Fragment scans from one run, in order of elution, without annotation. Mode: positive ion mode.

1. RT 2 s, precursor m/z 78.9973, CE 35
51.0231 2, 59.9304 17, 60.9382 8, 61.0108 17, 62.0186 5, 62.9900 3, 63.9978 100

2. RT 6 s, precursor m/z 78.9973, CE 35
59.9303 18, 60.9381 11, 61.0107 15, 62.0186 6, 62.9899 4, 63.9978 100

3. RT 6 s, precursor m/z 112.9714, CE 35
57.0336 48, 67.0543 100, 79.9701 25, 85.0649 51, 94.9004 29, 95.0128 75, 107.8793 26, 110.8731 29

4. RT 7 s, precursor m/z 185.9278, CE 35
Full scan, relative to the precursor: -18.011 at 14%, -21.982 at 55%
63.9856 59, 81.0700 60, 185.9282 100

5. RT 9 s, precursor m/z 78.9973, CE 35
51.0231 2, 59.9303 18, 60.9381 9, 61.0107 17, 62.0185 7, 62.9899 7, 63.9978 100, 77.0386 2, 78.9971 2

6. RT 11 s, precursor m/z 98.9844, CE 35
52.9090 2, 55.0543 2, 60.9866 3, 62.9291 9, 64.0147 1, 71.0492 8, 78.9971 11, 79.9384 2, 80.9399 2, 81.0700 4, 97.0076 72, 98.9842 100

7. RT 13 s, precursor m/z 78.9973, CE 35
51.0230 3, 59.9303 17, 60.9381 10, 61.0107 17, 62.0185 5, 62.9900 5, 63.9978 100, 78.9971 4

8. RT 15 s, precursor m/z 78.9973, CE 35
59.9303 19, 60.9381 13, 61.0107 19, 62.0186 6, 62.9901 3, 63.9978 100

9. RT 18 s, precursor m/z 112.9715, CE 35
67.0182 57, 67.0546 100, 67.0588 28, 68.0497 47, 71.0495 39, 95.0131 79, 95.0286 30, 95.0861 30

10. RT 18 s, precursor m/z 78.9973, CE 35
59.9303 14, 60.9381 10, 61.0107 20, 62.0185 5, 62.9900 4, 63.9978 100, 78.9971 2

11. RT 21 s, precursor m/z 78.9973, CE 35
59.9303 21, 60.9381 10, 61.0107 17, 62.0185 7, 62.9900 4, 63.9978 100, 77.0387 4

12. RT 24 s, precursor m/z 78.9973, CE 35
59.9303 18, 60.9381 10, 61.0107 17, 62.0185 7, 62.9900 4, 63.9978 100, 77.0387 2, 78.9972 2

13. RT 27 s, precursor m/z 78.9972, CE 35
59.9303 17, 60.9381 10, 61.0107 15, 62.0185 5, 62.9901 3, 63.9978 100

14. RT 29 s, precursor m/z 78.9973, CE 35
59.9303 14, 60.9382 11, 61.0107 16, 62.0186 6, 62.9901 3, 63.9978 100, 77.0387 2, 78.9971 2

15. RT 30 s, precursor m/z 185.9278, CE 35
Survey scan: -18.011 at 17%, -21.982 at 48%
56.8053 36, 57.0951 35, 62.5561 35, 69.5756 34, 80.5539 35, 81.4579 35, 84.9600 100, 92.4727 40, 93.3203 38, 102.3344 35, 104.8969 40, 131.6020 38, 148.5375 42, 185.9279 66

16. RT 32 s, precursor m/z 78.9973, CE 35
59.9303 14, 60.9381 5, 61.0107 15, 62.0185 7, 62.9900 3, 63.9978 100

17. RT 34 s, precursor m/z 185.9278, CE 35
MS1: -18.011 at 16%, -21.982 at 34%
84.9598 100, 96.8737 50, 134.0961 48, 185.9281 71

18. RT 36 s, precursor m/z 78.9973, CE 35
59.9303 16, 60.9381 9, 61.0107 14, 62.0185 6, 62.9900 4, 63.9978 100

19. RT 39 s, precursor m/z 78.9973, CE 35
59.9303 15, 60.9381 8, 61.0107 15, 62.0186 5, 62.9901 3, 63.9978 100

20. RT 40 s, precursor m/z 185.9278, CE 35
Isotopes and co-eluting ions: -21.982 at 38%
54.9170 42, 55.0545 65, 57.0702 47, 84.9600 100, 144.0726 44

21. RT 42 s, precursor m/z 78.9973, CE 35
59.9303 16, 60.9381 8, 61.0107 15, 62.0186 5, 62.9900 4, 63.9978 100, 77.0386 3

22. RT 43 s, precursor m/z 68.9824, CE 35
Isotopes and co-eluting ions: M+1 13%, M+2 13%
62.2849 100, 66.8293 95

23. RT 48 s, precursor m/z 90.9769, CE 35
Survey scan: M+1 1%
62.9818 100, 72.9372 6, 90.9767 24

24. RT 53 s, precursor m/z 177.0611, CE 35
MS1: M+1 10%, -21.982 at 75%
79.0719 88, 104.9094 73, 133.0375 100, 148.1156 73

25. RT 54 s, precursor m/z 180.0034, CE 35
50.2924 73, 51.5439 86, 72.8036 83, 97.0228 78, 112.9616 100, 115.6509 79, 142.6131 86, 152.8643 86

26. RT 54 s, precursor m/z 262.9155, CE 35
80.9479 40, 82.9450 44, 83.0216 5, 203.0527 100

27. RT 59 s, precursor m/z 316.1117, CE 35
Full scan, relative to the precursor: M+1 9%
80.9479 2, 82.9449 2, 136.0480 100, 164.9300 3

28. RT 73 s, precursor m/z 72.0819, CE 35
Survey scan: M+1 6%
53.0387 5, 55.0543 100, 56.0495 27, 57.0574 56, 72.0809 61

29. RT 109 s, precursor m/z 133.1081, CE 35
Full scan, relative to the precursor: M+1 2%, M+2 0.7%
69.0700 3, 70.0733 8, 86.0965 25, 87.0998 100, 133.1053 2

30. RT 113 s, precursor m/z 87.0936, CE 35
53.0135 37, 56.0496 72, 57.0529 28, 57.0574 50, 69.0700 100, 70.0733 62

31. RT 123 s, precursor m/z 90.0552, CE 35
51.9079 20, 56.9649 34, 90.0549 100

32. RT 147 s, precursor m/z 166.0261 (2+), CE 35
70.0652 16, 84.9597 16, 120.0445 15, 120.0807 80, 121.0280 15, 125.0415 14, 130.0337 56, 139.0388 52, 139.0866 14, 141.1021 13, 148.0390 65, 152.0282 19, 166.0260 78, 175.0312 100

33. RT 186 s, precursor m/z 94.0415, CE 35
51.0231 25, 64.0070 17, 65.0388 27, 65.0406 17, 66.0466 41, 77.0386 30, 91.0542 18, 94.0413 100

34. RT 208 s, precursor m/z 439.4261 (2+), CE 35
98.9752 9, 116.9858 5, 148.0277 7, 273.9117 7, 301.9253 21, 310.9300 11, 312.5021 4, 338.4512 14, 375.4697 5, 430.4204 44, 430.9224 6, 439.4256 100, 468.8533 11, 541.9062 5

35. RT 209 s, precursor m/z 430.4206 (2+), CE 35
98.9754 16, 156.0112 32, 225.0548 17, 254.0590 100, 255.0621 16, 269.0446 18, 287.0552 37, 292.9202 26, 301.9253 30, 331.0448 84, 332.0483 18, 430.4205 43, 439.4257 48, 468.8527 15

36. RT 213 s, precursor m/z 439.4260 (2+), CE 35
98.9754 26, 130.0175 30, 148.0280 16, 264.9066 17, 273.9124 16, 292.9201 52, 301.9255 60, 329.4465 44, 338.4514 48, 366.4644 71, 375.4693 20, 430.4207 92, 439.4261 100, 468.8542 26

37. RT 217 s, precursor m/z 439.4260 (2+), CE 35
98.9756 38, 130.0178 23, 273.9131 25, 292.9211 73, 301.9263 48, 329.4473 35, 338.4524 50, 366.4655 76, 366.9678 19, 375.4708 47, 430.4218 100, 439.4273 96, 468.8546 32, 475.0011 18

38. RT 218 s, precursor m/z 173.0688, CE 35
56.0370 8, 57.0404 4, 82.0527 52, 83.0498 11, 83.0561 75, 111.0428 3, 112.0463 6, 128.0456 57, 129.0429 23, 129.0490 100

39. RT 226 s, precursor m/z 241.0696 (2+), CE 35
84.0808 100, 85.0886 46, 86.0964 56, 125.0041 24, 126.0119 52, 156.0112 16, 161.5249 15, 182.0255 18, 183.0333 40, 184.5275 13, 199.9945 14, 210.0206 9, 224.1155 11, 227.0055 41

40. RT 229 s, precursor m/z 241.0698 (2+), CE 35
84.0811 100, 85.0844 21, 85.0889 48, 86.0967 55, 87.1001 11, 125.0045 18, 126.0123 42, 156.0116 11, 182.0260 13, 183.0339 29, 185.0296 17, 227.0063 20, 228.0092 12, 229.0022 14

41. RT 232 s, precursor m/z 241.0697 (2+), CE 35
84.0808 100, 85.0841 17, 85.0886 43, 86.0919 10, 86.0964 55, 125.0041 21, 126.0119 44, 156.0112 10, 182.0254 12, 183.0332 30, 185.0289 15, 227.0054 21, 228.0083 11, 229.0012 16

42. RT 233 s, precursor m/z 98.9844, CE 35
53.0386 1, 57.0336 1, 62.9632 1, 69.0336 1, 71.0492 2, 71.0605 1, 80.9736 1, 81.0700 1, 98.9842 100

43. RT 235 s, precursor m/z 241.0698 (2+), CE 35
84.0808 100, 85.0842 21, 85.0886 43, 86.0965 54, 87.0998 12, 125.0041 18, 126.0119 39, 156.0111 11, 162.0262 10, 182.0255 12, 183.0333 28, 185.0289 13, 227.0054 21, 229.0015 13

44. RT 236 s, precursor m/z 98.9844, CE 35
53.0387 2, 55.0180 1, 56.0496 1, 57.0336 1, 62.9632 1, 69.0337 1, 70.0654 1, 71.0492 2, 71.0605 1, 79.0543 1, 80.9737 1, 81.0337 1, 81.0700 1, 98.9842 100

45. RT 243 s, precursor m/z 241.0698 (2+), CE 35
84.0808 100, 85.0886 33, 86.0965 89, 112.0215 42, 125.0041 27, 126.0119 84, 127.0198 43, 161.5249 21, 182.0255 25, 183.0333 30, 184.5275 24, 197.1105 35, 210.0206 50, 227.0055 22

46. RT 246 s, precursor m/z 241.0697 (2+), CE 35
84.0808 100, 85.0886 32, 86.0964 88, 112.0215 42, 125.0041 25, 126.0119 85, 127.0198 44, 161.5248 26, 182.0254 26, 183.0333 29, 184.5274 26, 197.1104 34, 210.0206 52, 227.0054 21

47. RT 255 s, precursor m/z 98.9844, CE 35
53.0387 1, 55.0179 1, 55.0544 1, 56.0497 1, 57.0336 1, 62.9631 1, 69.0336 1, 71.0492 2, 71.0605 1, 81.0701 1, 98.9842 100

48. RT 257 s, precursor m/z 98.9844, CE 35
51.9653 1, 53.0387 1, 55.0544 1, 56.0496 1, 57.0335 1, 69.0337 1, 71.0492 2, 71.0606 1, 79.0544 1, 81.0699 1, 93.8585 1, 98.9842 100

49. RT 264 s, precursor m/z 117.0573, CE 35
56.9649 64, 84.9598 100, 98.9842 2, 102.9703 9

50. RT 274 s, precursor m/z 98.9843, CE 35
53.0387 1, 56.0497 1, 62.9631 1, 68.9552 1, 69.0336 1, 70.0652 1, 71.0492 2, 71.0603 2, 80.9737 2, 81.0334 1, 81.0701 1, 98.9842 100

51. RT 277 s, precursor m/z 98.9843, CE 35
53.0387 1, 55.0179 1, 56.0495 1, 69.0335 1, 70.0653 1, 71.0492 2, 71.0605 2, 80.0315 1, 81.0699 1, 98.9841 100

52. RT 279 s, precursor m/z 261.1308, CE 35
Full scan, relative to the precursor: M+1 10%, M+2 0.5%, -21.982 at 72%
68.9110 36, 84.0447 46, 85.0478 51, 86.0965 100, 87.0997 54, 130.0498 62, 162.9210 32, 232.9755 34

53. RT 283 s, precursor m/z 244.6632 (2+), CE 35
70.0653 22, 86.0966 100, 87.0555 10, 116.0706 14, 116.9873 15, 128.1070 11, 156.1130 11, 158.0925 11, 171.9929 12, 173.1285 81, 175.1190 39, 271.1765 11, 288.2031 74, 401.2874 11

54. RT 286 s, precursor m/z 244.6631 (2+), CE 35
70.0654 21, 86.0966 100, 87.0555 11, 116.0707 13, 116.9873 15, 128.1072 9, 156.1130 10, 158.0926 11, 171.9931 10, 173.1286 73, 175.1191 42, 288.2033 68, 289.2061 9, 401.2876 10

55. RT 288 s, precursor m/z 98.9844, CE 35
53.0387 1, 55.0180 1, 55.0319 1, 56.0496 2, 69.0337 1, 70.0652 1, 71.0492 2, 71.0605 1, 81.0700 1, 88.0032 1, 98.9842 100

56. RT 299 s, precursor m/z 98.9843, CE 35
53.0387 1, 55.0543 1, 56.0496 2, 56.9649 1, 69.0337 1, 70.0652 1, 71.0492 2, 71.0605 2, 89.0935 1, 98.9842 100

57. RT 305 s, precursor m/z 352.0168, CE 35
64.9153 26, 70.0652 81, 104.0532 26, 120.0808 28, 154.1560 25, 160.8021 25, 212.9274 25, 236.0403 41, 264.0353 55, 295.1273 25, 297.2534 27, 352.0147 100

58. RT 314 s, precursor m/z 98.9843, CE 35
53.0387 2, 56.0496 2, 62.9631 1, 69.0337 1, 71.0492 2, 71.0604 2, 79.0542 1, 80.9737 2, 88.9074 1, 90.9329 1, 98.9842 100

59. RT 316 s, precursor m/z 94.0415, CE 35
51.0230 10, 65.0386 22, 66.0464 38, 77.0387 10, 94.0413 100

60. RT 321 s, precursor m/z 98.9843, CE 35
53.0387 2, 55.0181 1, 56.0496 2, 58.0652 1, 62.9632 1, 69.0336 1, 70.0652 2, 71.0493 2, 71.0604 2, 79.0672 1, 84.0681 1, 98.9842 100

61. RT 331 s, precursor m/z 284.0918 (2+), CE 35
84.0444 14, 91.0542 100, 92.0575 6, 97.9912 10, 124.0069 6, 130.0497 17, 142.0173 9, 147.0761 13, 203.0338 10, 206.0489 7, 225.0708 12, 259.0751 51, 277.0862 9, 321.0758 7

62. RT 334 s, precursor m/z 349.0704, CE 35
97.9915 31, 112.0997 33, 116.0021 35, 134.0126 34, 159.0063 30, 161.9697 18, 199.0489 40, 206.0491 24, 233.0430 72, 236.0594 22, 259.0753 50, 261.0379 42, 277.0862 100, 305.0278 58

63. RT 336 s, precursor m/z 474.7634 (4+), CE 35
470.5063 19, 470.7568 37, 471.0075 18, 474.7627 100, 521.2986 22, 577.8408 19, 578.3414 16, 594.6666 19, 595.0013 27, 595.3359 14, 613.3590 25, 613.8603 19, 725.4042 15, 725.9056 18

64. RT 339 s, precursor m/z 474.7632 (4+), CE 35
225.0982 15, 470.5073 19, 470.7575 33, 471.0078 18, 474.7633 100, 521.2990 23, 577.8411 25, 578.3421 15, 594.6674 19, 595.0016 26, 613.3596 27, 613.8609 21, 725.4046 18, 725.9062 15

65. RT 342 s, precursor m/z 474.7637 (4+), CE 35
225.0980 12, 470.5064 20, 470.7573 32, 471.0079 21, 474.7631 100, 521.2991 23, 577.8411 24, 578.3419 14, 594.6678 16, 595.0016 25, 595.3360 12, 613.3593 25, 613.8608 19, 725.4047 12

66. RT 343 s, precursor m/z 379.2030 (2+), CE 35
116.0705 100, 120.0806 19, 203.1025 17, 237.1344 7, 370.1978 8, 370.6989 8, 408.2350 11, 527.3084 15, 528.3120 7, 555.3030 19, 556.3063 9, 614.3410 11, 642.3348 27, 643.3378 17

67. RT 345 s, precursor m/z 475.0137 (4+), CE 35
225.0979 7, 470.5072 13, 470.7572 13, 471.0073 9, 475.0133 100, 521.2985 9, 577.8410 11, 578.3415 6, 594.6663 6, 595.0012 9, 613.3593 10, 613.8599 10, 725.4058 9, 725.9064 7

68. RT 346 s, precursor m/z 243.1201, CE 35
84.0444 10, 86.0965 4, 95.0856 3, 130.0501 10, 167.0387 3, 196.0489 3, 197.8375 3, 243.1203 100

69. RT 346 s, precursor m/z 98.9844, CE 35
53.0387 1, 56.0496 3, 69.0335 1, 70.0653 2, 71.0492 3, 71.0605 3, 79.0544 1, 80.9737 2, 81.0335 1, 81.0701 1, 98.9842 100

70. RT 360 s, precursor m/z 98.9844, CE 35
53.0387 1, 56.0495 3, 62.9633 1, 70.0653 2, 71.0492 1, 71.0605 2, 80.9737 2, 81.0699 1, 98.9842 100

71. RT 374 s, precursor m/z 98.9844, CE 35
53.0387 1, 55.0545 1, 56.0496 2, 69.0336 1, 70.0652 2, 71.0493 2, 71.0606 1, 78.9663 1, 81.0699 1, 98.9842 100

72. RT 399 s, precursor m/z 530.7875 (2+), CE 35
112.0868 3, 120.0805 2, 157.1081 4, 175.1187 5, 402.2130 2, 452.7368 2, 521.7822 2, 522.2759 5, 530.7877 100, 642.3347 3, 710.3610 2, 807.4138 3, 858.4595 2, 904.4661 5

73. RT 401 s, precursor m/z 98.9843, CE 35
53.0388 1, 55.0544 1, 56.0495 3, 57.0338 1, 61.8892 1, 62.9631 1, 70.0651 1, 71.0492 2, 71.0606 2, 79.0544 1, 80.9739 2, 81.0700 1, 82.0655 1, 98.9842 100

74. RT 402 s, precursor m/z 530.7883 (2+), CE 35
112.0868 3, 120.0806 2, 157.1080 4, 175.1187 6, 402.2131 2, 452.7367 2, 521.7831 3, 522.2759 6, 530.7877 100, 642.3347 3, 807.4130 4, 858.4592 2, 904.4659 5, 905.4684 2

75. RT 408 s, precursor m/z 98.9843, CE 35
52.0138 1, 53.0387 1, 56.0495 3, 70.0652 1, 71.0493 2, 71.0605 3, 80.9735 2, 81.0701 1, 98.9842 100

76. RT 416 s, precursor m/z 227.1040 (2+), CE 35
100.9910 4, 139.0515 4, 145.0172 7, 161.0647 14, 163.0279 8, 183.0777 12, 189.0433 11, 205.0909 21, 205.5924 4, 207.0542 5, 227.1041 100, 233.0696 11, 277.0959 5, 321.1220 3

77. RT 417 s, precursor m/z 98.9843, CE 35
53.0387 1, 55.0544 1, 56.0496 3, 58.0652 1, 62.9631 1, 70.0653 1, 71.0492 3, 71.0605 3, 80.0786 1, 80.9736 2, 98.9842 100

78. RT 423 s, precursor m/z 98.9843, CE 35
51.0018 1, 53.0389 2, 56.0498 3, 70.0654 2, 71.0494 3, 71.0607 3, 90.0166 1, 98.9845 100

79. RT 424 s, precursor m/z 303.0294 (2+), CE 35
100.9804 8, 118.0651 22, 127.0072 13, 143.0021 57, 171.0335 34, 184.0286 25, 207.0045 24, 208.0123 100, 209.0196 23, 212.9900 10, 228.0009 11, 228.0589 8, 240.0549 12, 407.0308 11

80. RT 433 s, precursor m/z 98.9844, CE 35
53.0387 1, 56.0495 3, 62.9631 1, 70.0653 2, 71.0493 2, 71.0604 2, 80.9737 3, 82.0652 1, 98.9841 100

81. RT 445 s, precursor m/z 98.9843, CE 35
53.0386 2, 56.0495 3, 62.9631 2, 70.0651 1, 71.0492 3, 71.0606 2, 73.9970 1, 79.0544 1, 80.9736 1, 98.9842 100

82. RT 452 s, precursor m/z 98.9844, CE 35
53.0389 3, 56.0498 4, 57.0337 1, 62.9634 2, 70.0653 2, 71.0494 2, 71.0607 3, 79.0545 2, 80.9739 2, 81.0702 3, 92.8765 1, 98.9845 100

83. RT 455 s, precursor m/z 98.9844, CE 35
53.0389 3, 56.0497 4, 62.9633 1, 70.0654 2, 71.0495 2, 71.0607 2, 79.0547 2, 80.9740 2, 81.0702 1, 98.9845 100

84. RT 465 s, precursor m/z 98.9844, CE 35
50.0065 1, 53.0387 2, 55.0543 1, 56.0495 3, 58.0652 1, 59.0790 1, 70.0653 2, 71.0492 2, 71.0605 2, 79.0544 1, 80.9737 3, 81.0699 1, 82.0652 1, 98.9841 100

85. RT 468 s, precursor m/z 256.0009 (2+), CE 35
99.2283 40, 100.0504 52, 132.9889 100, 143.2636 43, 156.3642 40, 188.9464 44, 206.4952 40, 206.9558 57, 270.5537 47, 280.9474 44, 335.1234 44, 419.4944 42, 457.6783 44, 493.5029 43

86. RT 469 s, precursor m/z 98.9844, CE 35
53.0388 1, 55.0544 3, 55.9318 1, 56.0496 4, 70.0653 2, 71.0492 3, 71.0605 3, 79.0544 1, 80.9737 1, 81.0700 3, 98.9842 100

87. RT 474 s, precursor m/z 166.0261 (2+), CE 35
84.9598 4, 87.9935 10, 93.0700 4, 103.0541 12, 105.0033 5, 106.0040 15, 120.0197 18, 120.0807 100, 124.0146 6, 138.0303 10, 139.0389 6, 148.0440 8, 152.0287 4, 175.0312 19

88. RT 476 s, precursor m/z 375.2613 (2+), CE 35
98.0965 13, 116.0707 17, 116.1070 35, 127.0754 5, 158.1175 54, 159.1209 5, 186.1487 5, 375.2612 23, 416.3008 4, 434.3110 10, 573.4107 5, 591.4211 100, 592.4239 54, 593.4258 10

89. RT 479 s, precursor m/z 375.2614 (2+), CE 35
98.0965 13, 116.0707 18, 116.1070 35, 127.0754 5, 158.1176 48, 159.1209 6, 186.1488 4, 296.2147 4, 375.2615 19, 434.3113 11, 573.4106 6, 591.4214 100, 592.4241 50, 593.4256 10

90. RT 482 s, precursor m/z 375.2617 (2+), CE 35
98.0964 12, 116.0705 18, 116.1068 38, 158.1173 47, 159.1206 6, 186.1483 6, 329.3228 8, 375.2610 26, 416.3008 7, 434.3104 10, 573.4099 8, 591.4211 100, 592.4238 51, 593.4254 11

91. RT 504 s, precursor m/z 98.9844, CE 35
53.0388 2, 56.0496 3, 62.9631 1, 71.0493 2, 71.0604 3, 80.9738 1, 98.9842 100

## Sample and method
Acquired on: Thermo Orbitrap ID-X tribrid
Run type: pooled QC
This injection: chromatography: Reversed phase; Thermo Accucore C18 (100 2.1mm, 2.6um); material: Blood (plasma)
Title: Metabolomics of COVID patients
Repository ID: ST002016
